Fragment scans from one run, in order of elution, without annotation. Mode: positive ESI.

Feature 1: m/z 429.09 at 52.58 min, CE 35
    315.21	4
    334.34	4
    335.10	13
    341.04	80
    358.16	5
    358.94	4
    370.04	5
    373.03	4
    383.23	5
    384.27	6
    385.17	9
    386.13	4
    387.95	10
    393.02	11
    399.97	7
    401.15	6
    408.26	6
    409.37	14
    410.18	32
    411.01	100
    412.08	13
    428.96	9

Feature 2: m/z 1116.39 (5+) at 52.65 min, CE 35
    943.35	25
    1043.08	35
    1075.98	33
    1080.21	27
    1095.17	26
    1097.44	81
    1098.35	44
    1099.17	33
    1099.87	38
    1103.41	100
    1175.32	36
    1184.66	78
    1209.50	26
    1213.81	30
    1252.67	32
    1257.25	32
    1264.28	26
    1266.77	25
    1270.03	26
    1343.74	30
    1445.68	32
    1446.65	28

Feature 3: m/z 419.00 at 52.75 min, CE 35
    304.15	11
    319.32	4
    324.20	27
    325.15	19
    329.85	4
    330.98	5
    358.02	5
    359.00	5
    371.92	7
    373.13	6
    375.10	9
    377.12	6
    378.08	8
    383.26	5
    390.17	6
    391.14	6
    399.15	10
    400.26	34
    401.07	100
    402.07	7
    403.02	16
    418.84	7

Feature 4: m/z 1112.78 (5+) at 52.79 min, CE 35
    947.59	28
    958.92	29
    1045.63	34
    1052.91	58
    1053.75	46
    1091.85	31
    1094.59	40
    1095.31	28
    1096.84	30
    1143.72	46
    1171.81	28
    1196.83	30
    1200.98	29
    1202.58	39
    1224.41	64
    1225.31	100
    1249.55	33
    1253.38	50
    1258.47	32
    1281.97	54
    1338.10	33
    1344.13	35

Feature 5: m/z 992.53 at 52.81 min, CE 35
    664.38	9
    708.38	9
    861.54	12
    876.44	8
    877.83	41
    878.75	29
    879.60	21
    887.95	9
    893.28	9
    932.45	10
    945.41	11
    946.42	12
    947.55	22
    955.69	14
    956.63	16
    957.57	18
    963.44	20
    964.23	13
    972.00	9
    973.80	100
    974.62	78
    975.61	38

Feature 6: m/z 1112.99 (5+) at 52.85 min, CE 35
    780.21	19
    958.68	24
    959.58	41
    1009.36	21
    1045.59	25
    1053.20	56
    1091.80	36
    1095.39	47
    1143.11	19
    1166.02	20
    1171.18	31
    1196.44	29
    1201.44	24
    1221.15	19
    1225.04	100
    1258.27	25
    1281.80	23
    1316.15	22
    1332.71	21
    1343.55	29
    1438.02	26
    1439.14	20

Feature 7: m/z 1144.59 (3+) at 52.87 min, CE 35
    664.39	22
    846.71	23
    881.92	26
    960.93	23
    1008.64	24
    1019.86	24
    1029.99	36
    1097.72	29
    1100.37	41
    1111.76	26
    1112.43	27
    1121.01	34
    1124.03	32
    1125.54	82
    1126.35	100
    1128.25	33
    1129.33	48
    1130.08	23
    1236.68	36
    1259.91	26
    1383.98	28
    1429.94	29

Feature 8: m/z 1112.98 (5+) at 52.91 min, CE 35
    958.90	50
    959.56	39
    1050.27	26
    1053.19	100
    1068.72	31
    1072.00	29
    1094.24	40
    1095.12	27
    1095.96	29
    1171.76	32
    1191.54	25
    1220.79	54
    1225.01	96
    1253.34	26
    1259.08	30
    1277.11	36
    1282.81	27
    1297.09	24
    1332.50	34
    1423.97	24
    1437.57	62
    1474.79	23

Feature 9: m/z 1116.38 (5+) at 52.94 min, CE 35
    1039.82	39
    1054.19	37
    1055.32	43
    1056.26	77
    1057.23	34
    1069.26	32
    1084.04	43
    1089.76	33
    1093.27	40
    1094.85	54
    1097.74	85
    1098.83	32
    1099.71	100
    1104.21	55
    1213.01	69
    1230.62	40
    1257.59	44
    1269.97	42
    1333.67	37
    1334.64	63
    1343.83	38
    1415.23	34

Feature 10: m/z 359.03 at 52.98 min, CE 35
    233.05	3
    264.93	9
    268.96	10
    269.90	6
    270.94	3
    286.99	4
    299.12	3
    300.86	3
    314.25	5
    314.98	8
    317.03	4
    317.91	11
    318.79	3
    323.10	6
    327.01	6
    330.22	4
    331.26	10
    338.99	11
    340.26	28
    341.00	100
    342.00	7
    358.97	8

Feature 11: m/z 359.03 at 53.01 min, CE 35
    212.15	3
    268.99	3
    269.86	3
    287.05	3
    299.12	3
    312.36	3
    313.20	5
    314.07	5
    315.05	8
    316.89	6
    318.10	9
    320.14	3
    321.13	3
    323.02	8
    326.85	6
    330.36	4
    338.84	6
    340.40	29
    341.07	100
    342.01	6
    342.98	3
    358.84	7

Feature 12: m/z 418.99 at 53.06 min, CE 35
    282.25	6
    292.69	5
    304.18	4
    324.15	27
    325.02	15
    330.09	6
    372.09	7
    373.05	5
    374.14	12
    375.18	9
    377.95	9
    380.96	8
    382.28	5
    383.19	10
    391.23	7
    398.23	5
    399.01	14
    400.31	46
    401.11	100
    402.18	4
    403.07	6
    418.96	8

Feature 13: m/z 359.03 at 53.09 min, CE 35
    212.07	7
    264.96	3
    268.95	4
    269.92	4
    270.79	4
    286.85	3
    297.27	3
    299.12	5
    303.28	3
    313.33	3
    314.97	11
    317.86	6
    322.22	3
    326.95	4
    329.32	3
    330.64	5
    331.36	4
    338.99	8
    340.16	16
    341.00	100
    342.09	9
    358.72	8

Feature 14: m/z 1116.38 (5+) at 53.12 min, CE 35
    551.24	14
    664.39	15
    779.16	18
    967.55	17
    1001.48	17
    1009.44	26
    1053.44	21
    1056.34	19
    1057.06	14
    1073.27	14
    1075.52	15
    1097.51	37
    1098.54	59
    1099.75	17
    1103.45	100
    1214.69	22
    1221.58	17
    1229.03	20
    1235.12	29
    1266.14	20
    1286.15	16
    1343.65	19

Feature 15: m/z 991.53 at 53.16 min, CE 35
    664.01	10
    779.40	9
    805.49	9
    833.68	9
    860.41	12
    876.85	22
    877.84	16
    878.61	50
    883.96	8
    892.50	14
    913.01	7
    944.98	10
    946.78	14
    954.96	13
    956.07	10
    960.68	8
    962.57	8
    963.66	27
    966.59	9
    973.10	100
    973.89	38
    974.64	52

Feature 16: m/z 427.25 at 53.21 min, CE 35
    332.94	14
    355.13	3
    363.26	3
    364.42	3
    367.18	4
    368.13	3
    369.08	3
    371.16	3
    380.95	6
    382.23	5
    383.10	9
    384.06	5
    385.18	3
    385.94	8
    389.19	3
    390.92	12
    398.84	8
    400.00	3
    406.94	8
    408.16	14
    409.07	100
    410.28	5

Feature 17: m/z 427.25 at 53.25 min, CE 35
    239.48	4
    312.32	3
    327.15	4
    333.02	12
    340.89	4
    351.35	3
    367.17	7
    368.16	4
    369.12	3
    371.09	4
    381.31	6
    383.03	9
    385.71	9
    389.18	3
    390.56	6
    391.33	6
    399.05	4
    404.03	3
    407.07	10
    408.92	100
    410.01	16
    426.85	9

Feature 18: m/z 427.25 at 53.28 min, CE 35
    312.93	5
    333.03	11
    334.07	5
    353.12	4
    355.21	4
    363.17	4
    367.28	6
    368.13	10
    369.08	4
    370.21	3
    381.24	5
    382.17	5
    383.10	14
    384.53	5
    385.79	12
    389.09	4
    390.95	14
    399.14	5
    406.99	11
    408.24	14
    409.06	100
    410.11	12

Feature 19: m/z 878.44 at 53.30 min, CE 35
    551.32	15
    664.49	9
    748.43	7
    749.52	8
    761.41	16
    763.67	21
    765.30	62
    818.54	12
    831.79	17
    832.48	11
    833.44	21
    839.67	9
    841.92	8
    842.95	10
    843.62	9
    849.56	8
    850.54	52
    857.79	8
    859.08	14
    859.69	18
    860.35	98
    861.48	100

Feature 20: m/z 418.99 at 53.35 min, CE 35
    283.08	4
    324.16	32
    325.05	17
    330.06	9
    332.05	5
    347.17	4
    360.21	6
    373.24	8
    374.81	10
    375.59	5
    377.34	4
    378.01	6
    383.05	13
    390.05	4
    391.11	5
    398.16	5
    399.04	12
    400.33	40
    401.07	100
    402.04	7
    402.96	8
    418.82	5

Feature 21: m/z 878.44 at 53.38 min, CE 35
    551.36	8
    647.98	11
    664.55	12
    692.45	10
    741.80	6
    761.40	8
    763.84	28
    764.82	17
    765.48	32
    779.46	12
    818.51	21
    831.88	16
    833.63	26
    839.99	7
    842.14	18
    843.04	8
    843.72	6
    849.49	9
    850.48	45
    859.54	26
    860.37	100
    861.39	75

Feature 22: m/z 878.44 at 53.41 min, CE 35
    551.37	14
    664.47	9
    742.01	9
    761.41	15
    763.68	23
    765.47	52
    779.24	20
    815.22	11
    816.28	11
    818.93	17
    831.73	14
    832.64	12
    833.63	20
    834.55	10
    839.88	12
    842.14	18
    843.37	16
    850.48	54
    858.11	10
    859.66	64
    860.53	99
    861.57	100

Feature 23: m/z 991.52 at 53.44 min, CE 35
    649.64	9
    747.37	12
    761.41	18
    777.00	7
    848.32	10
    854.97	15
    860.42	7
    877.00	23
    878.44	29
    892.60	11
    944.62	16
    945.52	10
    946.55	15
    947.70	12
    955.36	25
    956.53	10
    963.23	20
    963.93	13
    971.20	9
    972.55	45
    973.52	100
    974.52	55

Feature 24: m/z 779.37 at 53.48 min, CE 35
    437.13	8
    480.23	12
    551.48	13
    642.99	15
    646.65	6
    647.46	8
    649.25	8
    664.23	20
    665.07	16
    666.21	23
    718.80	7
    719.89	11
    734.45	17
    740.86	10
    743.07	25
    744.45	16
    750.93	7
    751.58	19
    759.13	10
    760.00	10
    761.26	100
    762.50	41

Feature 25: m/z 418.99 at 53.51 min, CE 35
    305.12	4
    324.07	20
    325.02	12
    329.95	9
    330.99	5
    338.17	4
    347.07	4
    372.33	4
    374.17	7
    375.07	9
    377.07	11
    377.93	8
    382.98	7
    389.98	8
    391.02	6
    398.76	14
    399.54	10
    400.34	35
    401.07	100
    401.94	11
    403.07	8
    419.20	4

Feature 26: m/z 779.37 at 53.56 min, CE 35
    480.33	12
    534.34	10
    551.38	15
    643.05	14
    647.17	19
    650.74	7
    664.43	18
    665.09	15
    666.42	14
    715.48	7
    719.75	14
    732.87	17
    734.14	16
    735.12	11
    740.90	8
    743.00	22
    744.43	12
    751.37	26
    759.06	23
    760.35	30
    761.23	100
    762.35	62

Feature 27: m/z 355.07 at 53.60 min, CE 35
    266.97	100
    284.41	4
    285.05	12
    295.21	3
    311.18	3
    313.92	3
    319.28	4
    326.48	3
    327.22	3
    335.02	3
    336.48	11
    337.09	26
    338.34	3
    339.26	4
    354.88	4

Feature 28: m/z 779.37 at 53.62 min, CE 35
    480.12	21
    534.26	10
    551.38	21
    636.43	9
    648.52	12
    664.59	66
    666.27	29
    714.70	13
    715.76	13
    718.92	10
    719.91	15
    732.80	20
    733.74	11
    734.65	21
    735.76	10
    742.34	10
    743.17	28
    751.40	31
    758.99	26
    760.82	100
    761.52	54
    762.33	78

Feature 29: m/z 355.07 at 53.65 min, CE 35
    261.02	2
    267.02	100
    285.00	13
    310.58	3
    311.32	2
    314.06	4
    319.02	3
    327.18	2
    335.17	2
    336.25	8
    337.00	30
    338.09	4
    339.08	5
    354.73	4

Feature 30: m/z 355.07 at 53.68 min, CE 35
    260.85	3
    267.06	100
    283.91	2
    284.92	13
    311.03	4
    314.04	4
    319.12	3
    324.84	3
    327.11	3
    337.00	41
    337.94	3
    338.99	4
    355.03	3

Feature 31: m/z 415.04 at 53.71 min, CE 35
    301.01	5
    320.89	14
    327.02	100
    328.86	5
    344.73	11
    355.33	7
    356.99	5
    359.20	5
    369.23	5
    370.23	11
    371.08	13
    373.92	8
    378.98	8
    384.37	6
    386.22	5
    387.09	7
    394.18	6
    395.13	9
    396.34	48
    397.09	70
    399.03	6
    414.93	10

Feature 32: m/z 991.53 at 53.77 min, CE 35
    692.43	9
    811.28	8
    854.91	27
    858.45	9
    860.54	20
    876.63	20
    877.89	23
    878.54	63
    929.66	12
    931.08	9
    944.55	15
    945.34	11
    946.47	25
    955.02	12
    955.72	12
    956.62	9
    963.59	29
    971.02	8
    972.75	41
    973.48	100
    974.58	61
    991.81	8

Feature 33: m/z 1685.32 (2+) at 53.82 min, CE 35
    602.31	12
    706.53	29
    944.27	33
    1093.72	38
    1381.60	96
    1530.69	84
    1556.61	100
    1648.80	24
    1657.07	11
    1666.57	21

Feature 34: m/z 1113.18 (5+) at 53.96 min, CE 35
    951.97	22
    959.37	25
    973.28	21
    1036.36	22
    1045.68	20
    1055.68	26
    1094.65	75
    1143.62	31
    1196.21	100
    1201.40	28
    1202.21	29
    1220.58	20
    1224.80	61
    1225.62	69
    1253.45	27
    1265.93	21
    1281.69	23
    1334.62	19
    1335.77	28
    1344.04	36
    1437.61	31
    1438.57	44

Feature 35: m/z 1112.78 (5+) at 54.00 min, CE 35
    959.18	47
    966.90	43
    998.90	44
    1045.70	50
    1053.15	80
    1076.14	41
    1094.25	39
    1096.00	48
    1171.81	49
    1191.76	44
    1195.97	48
    1196.57	37
    1202.02	46
    1224.81	66
    1225.46	88
    1253.08	100
    1258.62	42
    1281.88	43
    1326.58	37
    1344.55	43
    1437.62	64
    1438.48	48

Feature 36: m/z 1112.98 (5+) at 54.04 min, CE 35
    837.06	40
    951.50	46
    953.14	25
    959.41	24
    1038.85	31
    1053.18	100
    1057.82	43
    1065.96	23
    1068.57	33
    1089.79	42
    1094.12	45
    1094.78	33
    1171.63	25
    1201.53	36
    1220.67	44
    1225.38	31
    1249.14	23
    1252.91	35
    1266.79	33
    1334.32	27
    1343.80	23
    1437.54	67

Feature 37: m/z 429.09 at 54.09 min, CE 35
    315.03	7
    334.87	11
    341.11	100
    355.08	6
    358.78	8
    374.21	4
    375.07	6
    382.27	5
    382.97	5
    384.18	11
    385.07	13
    387.04	4
    387.98	8
    393.04	17
    399.15	4
    400.14	4
    401.40	7
    409.12	14
    410.24	29
    411.02	89
    411.96	14
    429.44	4

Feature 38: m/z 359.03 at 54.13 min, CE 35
    212.10	4
    227.19	2
    244.35	2
    269.09	3
    270.04	9
    270.98	2
    287.28	2
    313.08	4
    315.07	7
    317.06	3
    317.93	5
    322.53	3
    323.32	4
    327.03	4
    331.09	2
    338.32	2
    338.97	5
    340.91	100
    342.07	7
    358.79	6

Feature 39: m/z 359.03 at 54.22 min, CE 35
    212.05	4
    231.02	4
    265.06	5
    269.25	8
    270.20	5
    271.15	6
    300.28	4
    314.18	4
    315.15	7
    317.00	4
    317.96	10
    322.52	4
    323.22	4
    327.01	6
    330.27	4
    331.20	6
    339.01	12
    340.43	29
    341.08	100
    342.06	8
    343.07	6
    358.87	5

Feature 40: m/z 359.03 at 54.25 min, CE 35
    212.14	3
    245.06	3
    264.86	4
    268.87	3
    269.93	9
    301.13	3
    304.85	4
    313.12	4
    315.20	8
    316.79	4
    317.89	9
    321.24	3
    322.32	4
    323.11	4
    326.81	4
    328.91	3
    331.05	6
    339.04	9
    340.35	18
    341.06	100
    342.22	6
    358.94	7

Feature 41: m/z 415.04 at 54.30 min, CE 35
    301.05	8
    321.01	12
    327.00	100
    344.57	13
    355.01	8
    356.01	8
    368.24	6
    369.26	7
    370.46	9
    371.19	8
    373.18	5
    373.94	7
    379.11	13
    386.27	5
    387.10	10
    388.00	4
    395.15	10
    396.18	39
    396.99	93
    398.02	5
    399.07	8
    415.08	5

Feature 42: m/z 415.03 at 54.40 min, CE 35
    300.97	6
    320.34	4
    321.09	7
    326.93	100
    328.85	4
    344.65	9
    354.92	7
    356.05	5
    356.97	4
    358.99	5
    369.20	5
    371.09	10
    374.02	8
    378.50	5
    379.18	7
    387.13	7
    395.08	8
    396.26	39
    397.08	67
    398.08	6
    399.14	10
    414.72	8

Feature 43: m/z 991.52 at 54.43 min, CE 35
    646.45	14
    666.42	10
    855.03	15
    860.51	13
    874.86	12
    876.49	11
    878.39	54
    892.48	20
    931.26	14
    931.96	10
    937.50	12
    944.48	25
    946.37	12
    947.32	20
    953.02	13
    954.88	17
    955.51	18
    963.53	43
    969.09	12
    972.82	51
    973.45	100
    974.64	52

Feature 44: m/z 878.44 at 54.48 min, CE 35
    741.99	8
    743.37	10
    748.24	8
    761.46	15
    763.14	17
    764.12	18
    765.51	41
    779.36	8
    783.80	8
    818.90	21
    820.87	7
    831.72	16
    833.38	13
    834.04	10
    841.18	10
    842.11	17
    843.42	8
    850.48	40
    858.11	13
    859.68	54
    860.54	84
    861.51	100

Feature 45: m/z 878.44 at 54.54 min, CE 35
    551.29	7
    650.24	6
    651.44	7
    664.44	7
    746.43	6
    761.60	6
    763.57	10
    764.63	14
    765.56	34
    818.99	17
    831.87	12
    832.94	17
    833.77	12
    839.99	6
    841.03	8
    842.05	27
    843.49	16
    850.68	33
    858.33	11
    859.53	24
    860.36	100
    861.43	52

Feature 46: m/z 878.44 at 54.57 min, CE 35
    551.30	14
    650.40	17
    651.31	9
    664.41	11
    692.26	12
    741.48	15
    747.42	9
    762.57	11
    763.77	28
    765.41	62
    779.35	10
    818.90	25
    831.78	14
    841.07	12
    842.02	25
    843.25	20
    850.51	69
    857.85	19
    859.06	17
    859.82	57
    860.50	100
    861.50	98

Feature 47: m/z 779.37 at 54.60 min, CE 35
    480.25	10
    514.49	8
    534.39	8
    551.42	12
    643.40	8
    647.46	8
    664.34	27
    665.08	19
    666.41	20
    717.04	9
    719.32	8
    720.14	8
    732.59	12
    733.57	9
    734.51	8
    742.86	21
    744.35	8
    751.52	18
    758.85	26
    760.95	100
    761.86	30
    762.62	27

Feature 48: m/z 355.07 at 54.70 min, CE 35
    260.88	2
    267.02	100
    284.40	3
    285.04	10
    311.13	2
    314.00	3
    327.07	2
    334.83	2
    336.47	12
    337.14	20
    338.11	3
    339.03	4

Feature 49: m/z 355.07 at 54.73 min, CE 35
    267.10	100
    268.98	2
    284.89	15
    295.32	3
    296.86	3
    308.82	2
    311.13	3
    314.10	3
    318.48	2
    319.30	2
    327.18	3
    335.06	2
    336.28	9
    337.04	29
    338.14	5
    339.09	5
    354.81	3

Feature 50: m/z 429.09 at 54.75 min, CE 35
    303.08	4
    315.06	5
    334.95	7
    341.01	100
    343.01	4
    357.63	4
    358.49	10
    369.09	4
    369.91	4
    371.08	4
    374.84	7
    385.12	12
    386.05	4
    387.95	9
    390.88	4
    393.08	12
    400.45	8
    409.21	7
    410.38	36
    411.11	70
    412.13	7
    428.83	9

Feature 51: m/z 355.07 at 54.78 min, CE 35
    260.93	3
    266.97	100
    284.32	2
    284.95	12
    293.23	2
    309.12	2
    311.09	4
    314.03	3
    319.27	2
    327.29	3
    335.15	4
    336.26	9
    336.98	28
    339.19	3
    354.86	3

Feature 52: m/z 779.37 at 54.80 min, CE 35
    551.27	11
    609.24	6
    643.23	6
    650.68	8
    664.65	33
    666.27	22
    684.89	10
    686.00	9
    719.97	13
    732.57	6
    733.26	13
    734.23	15
    735.07	9
    742.34	7
    743.07	30
    744.50	7
    751.52	16
    758.64	7
    759.34	7
    760.32	12
    761.12	100
    762.34	39

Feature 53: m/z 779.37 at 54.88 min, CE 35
    480.18	20
    551.24	17
    643.04	17
    647.05	13
    664.59	45
    666.35	18
    685.22	11
    718.69	13
    719.72	17
    720.39	8
    733.06	9
    734.32	14
    735.13	10
    740.76	11
    743.14	32
    744.34	10
    751.40	16
    758.57	11
    759.41	7
    760.60	30
    761.34	100
    762.38	52

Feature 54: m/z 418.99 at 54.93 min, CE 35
    324.09	10
    325.00	10
    329.11	4
    330.11	4
    331.17	6
    357.30	5
    358.95	7
    361.11	4
    373.16	6
    374.21	6
    375.18	14
    376.17	4
    377.96	6
    381.22	8
    382.19	8
    383.19	12
    391.21	6
    399.20	11
    400.29	34
    401.09	100
    402.12	5
    403.02	10

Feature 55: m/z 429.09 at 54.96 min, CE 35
    314.53	4
    334.47	5
    335.11	10
    341.03	100
    357.16	5
    358.36	9
    369.15	5
    370.01	11
    371.12	6
    374.87	7
    382.43	5
    384.33	5
    385.13	11
    386.00	5
    388.06	9
    391.01	4
    392.96	16
    401.03	6
    409.07	18
    410.12	27
    411.02	96
    412.16	8

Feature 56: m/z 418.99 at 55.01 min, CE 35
    291.05	5
    324.07	11
    325.04	12
    328.99	6
    329.96	11
    330.83	5
    361.01	5
    362.88	8
    374.28	10
    375.14	11
    376.28	7
    377.14	6
    377.99	8
    382.40	8
    383.22	7
    391.19	6
    398.91	13
    400.25	48
    401.06	100
    402.20	8
    403.12	9
    418.88	7

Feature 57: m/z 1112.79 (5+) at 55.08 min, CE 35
    758.50	16
    932.52	20
    959.09	29
    1045.53	33
    1053.19	22
    1094.29	18
    1095.34	25
    1196.38	22
    1201.61	46
    1224.63	28
    1225.40	100
    1248.80	16
    1252.91	19
    1254.13	20
    1282.57	20
    1296.75	25
    1304.84	18
    1332.77	19
    1334.23	17
    1343.47	20
    1344.44	20
    1469.39	16

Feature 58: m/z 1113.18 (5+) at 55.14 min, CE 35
    836.80	26
    933.54	24
    952.56	33
    958.75	42
    1045.63	27
    1094.67	72
    1171.52	44
    1196.10	44
    1201.58	34
    1202.50	26
    1220.53	29
    1224.87	100
    1225.70	28
    1251.72	27
    1253.18	26
    1266.46	29
    1275.71	23
    1278.13	26
    1281.58	41
    1332.90	27
    1337.78	22
    1437.33	22

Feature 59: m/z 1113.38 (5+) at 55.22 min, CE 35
    837.00	38
    953.15	40
    959.13	74
    998.77	39
    1003.89	46
    1024.45	40
    1027.16	43
    1045.52	52
    1053.14	77
    1053.86	49
    1066.64	51
    1072.45	40
    1094.83	82
    1095.71	60
    1196.36	83
    1224.97	100
    1253.30	39
    1315.95	38
    1334.72	41
    1337.62	47
    1343.71	70
    1438.14	54

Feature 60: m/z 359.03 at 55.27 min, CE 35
    268.99	4
    269.99	5
    271.04	3
    277.25	2
    287.02	2
    288.25	3
    289.13	2
    299.37	2
    305.03	5
    313.08	6
    314.15	3
    315.08	7
    317.02	3
    317.95	6
    322.45	4
    323.28	6
    327.09	4
    331.01	4
    338.98	4
    340.91	100
    342.23	4
    358.74	10

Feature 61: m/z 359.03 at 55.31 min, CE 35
    212.20	3
    264.87	7
    268.05	3
    269.12	3
    270.13	8
    271.05	3
    287.14	3
    297.20	3
    313.19	2
    314.35	3
    315.10	8
    317.21	4
    318.02	5
    323.08	5
    326.97	4
    328.96	2
    330.17	2
    331.10	5
    338.93	4
    340.95	100
    341.81	7
    359.14	5

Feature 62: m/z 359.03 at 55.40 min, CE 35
    212.14	3
    264.94	5
    269.03	6
    269.99	8
    271.10	7
    298.94	3
    313.04	5
    314.57	8
    315.27	7
    317.31	4
    317.98	10
    321.07	4
    322.40	7
    323.19	4
    327.01	8
    330.32	3
    331.23	3
    339.01	8
    340.41	24
    341.06	100
    342.08	8
    358.96	13

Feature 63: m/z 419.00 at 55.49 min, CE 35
    283.16	5
    291.17	5
    324.96	18
    330.15	4
    355.14	7
    358.02	5
    359.01	8
    361.17	5
    373.12	8
    374.15	5
    375.00	15
    376.28	7
    377.73	14
    382.21	10
    383.12	12
    390.14	7
    399.09	12
    400.24	49
    401.02	100
    401.95	7
    403.09	14
    419.06	6

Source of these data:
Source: Homo sapiens
Acquired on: Thermo LTQ XL
Study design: In-gel proteomic characterization of pooled exercise-induced sweat to deepen coverage of the sweat protein content. Pooled sweat was separated on two SDS-PAGE gels with different loading (peptide-based vs protein-based), and gel slices were analysed.
Sample: material: sweat; method: gel loaded with 175ug_Peptide; fraction: gel slice 9; treatment: exercise on treadmill
Project: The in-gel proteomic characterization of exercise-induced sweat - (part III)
